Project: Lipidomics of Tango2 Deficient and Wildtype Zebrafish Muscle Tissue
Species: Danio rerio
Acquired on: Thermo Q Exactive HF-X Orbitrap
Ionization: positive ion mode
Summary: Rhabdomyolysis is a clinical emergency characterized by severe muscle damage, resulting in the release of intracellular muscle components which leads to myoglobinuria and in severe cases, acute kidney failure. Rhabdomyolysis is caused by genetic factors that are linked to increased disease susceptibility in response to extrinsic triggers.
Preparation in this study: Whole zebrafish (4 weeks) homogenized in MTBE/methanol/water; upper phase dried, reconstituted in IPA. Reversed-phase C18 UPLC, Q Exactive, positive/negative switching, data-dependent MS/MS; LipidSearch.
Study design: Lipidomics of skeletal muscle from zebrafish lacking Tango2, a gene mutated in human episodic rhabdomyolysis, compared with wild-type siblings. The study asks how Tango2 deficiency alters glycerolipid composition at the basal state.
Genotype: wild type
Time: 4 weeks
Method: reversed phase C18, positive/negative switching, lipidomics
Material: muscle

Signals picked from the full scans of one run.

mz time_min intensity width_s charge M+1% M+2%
806.531 7.73 8.8e6 7 1 60 -
553.895 7.73 8.1e6 10 2 65 -
1106.782 7.73 7.9e6 10 1 73 35
1500.626 7.73 5.0e6 11 1 121 64
368.235 7.73 3.7e6 8 - - -
651.381 7.73 3.3e6 11 1 54 -
814.538 7.75 3.7e7 10 1 52 15
768.553 7.75 7.0e6 12 1 55 16
826.595 7.77 1.6e7 11 1 47 15
738.506 7.77 7.7e6 19 1 45 -
751.621 7.77 7.4e6 10 1 52 16
794.569 7.77 6.8e6 12 1 51 12
876.557 7.77 6.7e6 8 1 56 15
892.583 7.77 5.4e6 8 1 52 -
808.546 7.80 2.4e7 9 1 52 74
647.511 7.80 2.9e6 10 1 42 -
1604.070 7.82 2.8e7 7 1 119 58
840.494 7.82 1.4e7 9 1 57 26
765.446 7.82 4.7e6 9 1 62 -
621.488 7.84 8.3e6 10 1 35 -
1575.430 7.84 3.5e6 269 - - -
823.566 7.84 3.4e6 32 - - -
784.492 7.87 2.5e7 10 1 52 18
824.577 7.87 5.7e6 15 1 56 -
726.507 7.89 4.6e7 11 1 43 11
643.472 7.89 1.1e7 10 1 48 -
714.507 7.89 6.6e6 12 1 47 -
1132.315 7.89 4.4e6 294 - - -
844.549 7.89 3.5e6 15 1 55 -
776.579 7.89 3.1e6 19 - - -
822.564 7.91 7.5e6 15 - - -
736.528 7.91 7.2e6 15 1 57 -
1427.392 7.93 4.5e6 432 - - -
1649.449 7.93 4.3e6 270 - - -
1722.468 7.93 4.3e6 84 - - -
1353.373 7.93 4.2e6 449 1 76 -
864.550 7.93 3.8e6 7 1 68 -
784.546 7.96 3.5e7 11 1 53 -
1580.068 7.96 1.7e7 8 1 101 55
1530.054 7.96 1.5e7 7 1 71 42
